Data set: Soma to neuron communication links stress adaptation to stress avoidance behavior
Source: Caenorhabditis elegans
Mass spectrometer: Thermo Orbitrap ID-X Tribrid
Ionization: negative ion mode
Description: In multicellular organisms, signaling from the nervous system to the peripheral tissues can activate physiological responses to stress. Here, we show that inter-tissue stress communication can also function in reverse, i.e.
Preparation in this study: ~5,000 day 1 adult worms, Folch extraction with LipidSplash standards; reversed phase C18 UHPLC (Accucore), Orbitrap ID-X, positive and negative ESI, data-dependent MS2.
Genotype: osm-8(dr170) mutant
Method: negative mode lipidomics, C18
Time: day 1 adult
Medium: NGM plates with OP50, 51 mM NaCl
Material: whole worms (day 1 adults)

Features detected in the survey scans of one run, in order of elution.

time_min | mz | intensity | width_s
9.51 | 485.275 | 6.7e4 | 78
9.51 | 559.348 | 5.8e4 | 40
9.51 | 288.117 | 4.5e4 | 12
9.51 | 543.317 | 4.4e4 | 37
9.51 | 469.317 | 4.3e4 | 32
9.51 | 389.145 | 4.3e4 | 53
9.51 | 476.258 | 4.2e4 | 46
9.51 | 485.348 | 3.9e4 | 23
9.51 | 489.306 | 3.7e4 | 21
9.51 | 499.364 | 3.7e4 | 26
9.54 | 343.176 | 1.8e5 | 656
9.54 | 850.559 | 1.5e5 | 11
9.54 | 345.228 | 1.1e5 | 59
9.54 | 549.291 | 8.0e4 | 239
9.54 | 810.528 | 7.6e4 | 8
9.54 | 415.270 | 6.5e4 | 84
9.54 | 591.302 | 5.9e4 | 201
9.54 | 469.353 | 5.8e4 | 58
9.54 | 339.254 | 5.6e4 | 50
9.54 | 459.296 | 5.2e4 | 111
9.54 | 362.190 | 4.7e4 | 94
9.54 | 257.212 | 4.6e4 | 139
9.54 | 433.171 | 4.5e4 | 37
9.54 | 381.191 | 4.0e4 | 18
9.56 | 686.476 | 2.5e5 | 9
9.56 | 491.249 | 1.4e5 | 536
9.56 | 867.549 | 1.1e5 | 12
9.56 | 648.460 | 8.0e4 | 8
9.56 | 1028.580 | 6.2e4 | 20
9.56 | 371.134 | 5.4e4 | 94
9.56 | 483.369 | 5.1e4 | 27
9.56 | 405.249 | 4.9e4 | 35
9.56 | 926.590 | 4.8e4 | 9
9.56 | 467.337 | 4.6e4 | 12
9.56 | 409.296 | 4.4e4 | 21
9.56 | 533.333 | 4.1e4 | 8
9.56 | 478.273 | 4.1e4 | 37
9.56 | 455.374 | 4.1e4 | 23
9.56 | 520.284 | 4.0e4 | 12
9.56 | 483.223 | 3.8e4 | 18
